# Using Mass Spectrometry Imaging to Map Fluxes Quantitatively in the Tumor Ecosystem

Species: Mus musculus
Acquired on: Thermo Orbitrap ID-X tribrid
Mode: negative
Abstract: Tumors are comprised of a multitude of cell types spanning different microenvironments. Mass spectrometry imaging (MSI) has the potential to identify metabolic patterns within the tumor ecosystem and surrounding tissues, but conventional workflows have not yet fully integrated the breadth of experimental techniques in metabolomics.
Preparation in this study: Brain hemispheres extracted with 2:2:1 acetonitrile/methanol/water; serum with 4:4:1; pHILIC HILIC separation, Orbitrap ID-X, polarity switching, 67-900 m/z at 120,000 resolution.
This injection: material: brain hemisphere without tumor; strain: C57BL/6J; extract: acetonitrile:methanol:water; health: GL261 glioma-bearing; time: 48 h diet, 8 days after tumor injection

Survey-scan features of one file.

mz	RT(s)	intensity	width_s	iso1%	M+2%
161.057	293	3.5e3	11	-	-
149.045	293	3.0e3	15	-	-
275.935	293	2.0e3	23	-	-
370.868	293	1.9e3	27	-	-
93.973	293	1.9e3	55	-	-
105.936	295	5.9e3	23	-	-
134.036	295	5.5e3	36	-	-
139.984	295	5.5e3	8	-	-
170.031	295	4.1e3	11	-	-
92.025	295	3.9e3	65	-	-
173.082	295	3.3e3	15	-	-
96.009	295	2.5e3	23	-	-
162.982	295	2.4e3	92	-	-
79.957	295	2.4e3	15	-	-
102.020	295	2.3e3	10	-	-
185.012	295	1.9e3	13	-	-
116.959	295	1.9e3	34	-	-
171.034	295	1.9e3	10	-	-
245.114	295	1.7e3	10	-	-
156.078	297	1.4e4	11	-	-
125.900	297	9.3e3	45	-	-
130.931	297	7.9e3	19	-	-
117.075	297	4.5e3	11	-	-
151.061	297	3.3e3	13	-	-
155.075	297	2.3e3	13	-	-
338.029	297	1.9e3	10	-	-
153.068	297	1.9e3	10	-	-
114.056	299	8.4e3	8	-	-
175.025	299	8.2e3	13	-	-
155.947	299	6.1e3	17	-	-
154.071	299	2.4e3	11	-	-
194.940	301	9.0e3	38	-	-
784.154	301	8.1e3	11	25	-
152.047	301	5.0e3	17	-	-
96.985	301	4.5e3	66	-	-
98.025	301	4.3e3	17	-	-
107.934	301	3.6e3	21	-	-
144.975	301	2.8e3	46	-	-
785.146	301	2.1e3	15	-	-
129.056	301	2.0e3	17	-	-
139.984	303	2.9e4	11	-	-
96.977	303	2.1e4	8	-	-
174.017	303	1.5e4	13	-	-
784.150	303	8.5e3	11	24	-
77.970	303	7.6e3	10	-	-
88.040	303	6.8e3	21	-	-
119.073	303	6.8e3	10	-	-
92.022	303	6.5e3	10	-	-
254.011	303	5.2e3	15	-	-
391.572	303	5.0e3	11	33	-
176.929	303	4.5e3	31	-	-
414.876	303	4.2e3	46	-	-
167.058	303	3.6e3	70	-	-
401.057	303	3.6e3	40	-	-
155.002	303	3.6e3	19	-	-
364.985	303	3.2e3	53	-	-
382.996	303	2.6e3	38	-	-
141.980	303	2.5e3	10	-	-
236.953	303	2.1e3	38	-	-
442.962	303	2.1e3	48	-	-
789.169	303	2.0e3	11	-	-
145.050	303	1.9e3	32	-	-
93.973	303	1.9e3	23	-	-
313.950	303	1.8e3	10	-	-
114.056	305	3.4e4	8	4	4
174.956	305	6.2e3	19	-	-
156.944	305	4.4e3	51	-	-
102.056	305	4.2e3	21	-	-
99.020	305	4.0e3	8	-	-
118.069	305	4.0e3	11	-	-
117.066	305	3.6e3	11	-	-
74.025	305	2.6e3	32	-	-
210.034	305	2.5e3	53	-	-
245.038	305	2.0e3	11	-	-
93.019	307	4.1e3	10	-	-
127.897	307	3.9e3	8	-	-
251.057	307	2.3e3	11	-	-
175.025	309	2.4e4	10	-	-
96.977	309	2.0e4	23	-	-
240.052	309	1.3e4	11	20	29
114.936	309	9.1e3	50	-	-
244.065	309	5.6e3	11	-	-
243.062	309	5.6e3	11	-	-
191.067	309	4.9e3	11	-	-
132.929	309	4.3e3	48	-	-
503.007	309	2.5e3	10	-	-
273.045	309	2.3e3	10	-	-
122.967	309	1.8e3	34	-	-
253.068	309	1.8e3	10	-	-
270.035	309	1.7e3	10	-	-
174.017	310	1.8e4	8	-	-
100.986	310	5.6e3	49	-	-
131.046	310	5.1e3	13	-	-
116.035	310	2.7e3	33	-	-
425.029	310	2.3e3	10	-	-
87.045	310	1.8e3	13	-	-
159.030	310	1.8e3	23	-	-
286.098	312	7.7e3	13	-	-
304.067	312	3.0e3	11	-	-
201.071	314	1.8e4	11	-	-
195.051	314	1.1e4	15	13	-
285.095	314	6.7e3	13	-	-
96.970	314	6.5e3	19	-	-
202.011	314	5.3e3	11	-	-
291.115	314	1.9e3	9	-	-
209.030	316	3.2e4	38	-	-
235.954	316	2.3e4	40	-	-
232.925	316	2.0e4	36	-	-
75.962	316	1.7e4	32	-	-
112.052	316	1.7e4	63	-	-
77.970	316	9.3e3	13	11	-
173.957	316	7.6e3	17	16	-
155.947	316	7.2e3	15	-	-
99.926	316	7.2e3	17	-	-
254.012	316	6.0e3	11	-	-
78.958	316	4.8e3	25	-	-
168.078	316	4.2e3	11	-	-
75.009	316	4.1e3	11	-	-
313.931	316	3.9e3	13	-	-
174.955	316	3.8e3	40	-	-
176.929	316	3.4e3	8	-	-
290.111	316	3.4e3	13	-	-
117.929	316	3.0e3	13	-	-
364.986	316	2.8e3	17	-	-
233.924	316	2.5e3	36	-	-
102.020	316	2.5e3	30	-	-
83.014	316	2.5e3	27	-	-
198.061	316	2.3e3	11	-	-
200.068	316	2.3e3	11	-	-
166.957	316	2.1e3	44	-	-
111.009	318	1.0e4	35	-	-
181.045	318	7.5e3	9	-	-
197.040	318	6.4e3	86	-	-
152.047	318	5.8e3	19	-	-
132.868	318	5.6e3	15	-	-
171.030	318	5.4e3	11	-	-
121.041	318	5.0e3	79	-	-
181.069	318	3.7e3	9	-	-
215.050	318	3.2e3	53	-	-
401.058	318	3.2e3	19	-	-
209.027	318	2.0e3	11	-	-
170.057	320	6.4e3	7	-	-
80.965	320	2.8e3	64	-	-
146.046	320	2.5e3	21	-	-
187.109	320	1.7e3	11	-	-
87.009	322	2.1e4	32	-	-
165.040	322	1.6e4	9	9	-
176.028	322	1.2e4	9	-	-
354.032	322	7.9e3	7	-	-
94.983	322	5.5e3	9	-	-
116.934	322	5.3e3	36	-	-
180.037	322	4.5e3	11	-	-
93.019	322	4.0e3	13	-	-
185.007	322	3.4e3	9	-	-
222.095	322	3.2e3	7	-	-
216.018	322	2.6e3	9	-	-
383.122	322	2.3e3	7	-	-
237.062	322	2.2e3	15	-	-
391.155	322	2.2e3	9	-	-
141.017	322	2.1e3	9	-	-
189.115	322	1.9e3	9	-	-
170.057	324	2.2e4	7	-	-
341.172	324	1.5e4	9	14	-
206.103	324	9.9e3	11	-	-
73.029	324	7.5e3	11	-	-
92.022	324	6.2e3	13	-	-
157.037	324	5.2e3	9	-	-
83.014	324	5.1e3	9	-	-
98.025	324	4.3e3	21	-	-
146.082	324	4.3e3	11	-	-
119.050	324	4.2e3	11	-	-
93.035	324	4.1e3	11	-	-
262.130	324	3.9e3	9	-	-
160.098	324	3.5e3	9	-	-
80.975	324	3.0e3	44	-	-
179.038	325	8.1e3	7	-	-
163.040	325	4.5e3	11	-	-
317.129	325	4.0e3	11	-	-
220.119	325	3.5e3	13	-	-
352.120	325	3.1e3	11	-	-
99.045	325	2.1e3	11	-	-
90.019	327	8.6e3	9	-	-
319.136	327	8.0e3	11	-	-
290.088	327	7.3e3	13	-	-
100.986	327	4.4e3	18	-	-
93.019	327	3.9e3	16	-	-
158.119	327	3.3e3	7	-	-
373.071	327	3.3e3	11	-	-
316.126	327	2.5e3	11	-	-
318.132	327	2.2e3	9	-	-
368.054	327	1.9e3	7	-	-
91.021	329	1.7e4	9	-	-
123.901	329	3.7e3	16	-	-
294.029	329	3.3e3	18	-	-
506.113	329	2.5e3	9	-	-
123.902	331	3.8e4	18	-	-
105.936	331	2.2e4	29	-	-
484.133	331	1.3e4	13	20	-
175.019	331	1.3e4	9	22	-
107.934	331	8.5e3	33	-	-
